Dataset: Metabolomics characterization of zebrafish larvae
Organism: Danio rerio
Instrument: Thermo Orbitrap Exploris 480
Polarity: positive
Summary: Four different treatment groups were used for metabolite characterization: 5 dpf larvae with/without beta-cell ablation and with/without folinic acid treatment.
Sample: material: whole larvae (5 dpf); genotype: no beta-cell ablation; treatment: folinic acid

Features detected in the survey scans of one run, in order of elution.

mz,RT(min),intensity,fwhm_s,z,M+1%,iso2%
718.950,9.48,1.5e5,4,-,-,-
329.008,9.48,1.5e5,8,-,-,-
784.978,9.48,1.4e5,7,-,-,-
568.978,9.48,1.4e5,7,-,-,-
688.959,9.48,1.4e5,7,-,-,-
829.005,9.48,1.4e5,5,-,-,-
228.946,9.48,1.3e5,5,-,-,-
650.980,9.48,1.3e5,7,-,-,-
858.994,9.48,1.2e5,5,-,-,-
800.952,9.48,1.2e5,5,-,-,-
534.976,9.48,1.2e5,3,-,-,-
575.977,9.48,1.2e5,6,-,-,-
770.963,9.48,1.2e5,6,-,-,-
502.951,9.48,1.1e5,5,-,-,-
395.028,9.48,1.1e5,9,-,-,-
519.981,9.48,1.0e5,5,-,-,-
516.988,9.48,1.0e5,8,-,-,-
353.963,9.48,9.5e4,8,-,-,-
786.936,9.48,9.5e4,5,-,-,-
614.985,9.48,9.3e4,5,-,-,-
477.031,9.48,8.8e4,8,-,-,-
284.952,9.48,8.8e4,8,-,-,-
338.944,9.48,8.4e4,9,-,-,-
344.910,9.48,8.3e4,5,-,-,-
732.984,9.48,7.9e4,4,-,-,-
538.969,9.49,7.7e5,5,1,11,-
149.018,9.49,3.5e5,7,-,-,-
278.944,9.49,3.4e5,6,-,-,-
246.933,9.49,2.7e5,9,-,-,-
231.022,9.49,2.5e5,9,-,-,-
142.948,9.49,2.5e5,9,-,-,-
702.975,9.49,2.4e5,7,-,-,-
442.949,9.49,2.4e5,5,-,-,-
360.947,9.49,2.3e5,8,-,-,-
178.059,9.49,2.0e5,13,-,-,-
262.982,9.49,1.7e5,9,-,-,-
526.988,9.49,1.5e5,5,-,-,-
560.982,9.49,1.2e5,4,-,-,-
567.990,9.49,1.2e5,5,-,-,-
390.994,9.49,9.3e4,6,-,-,-
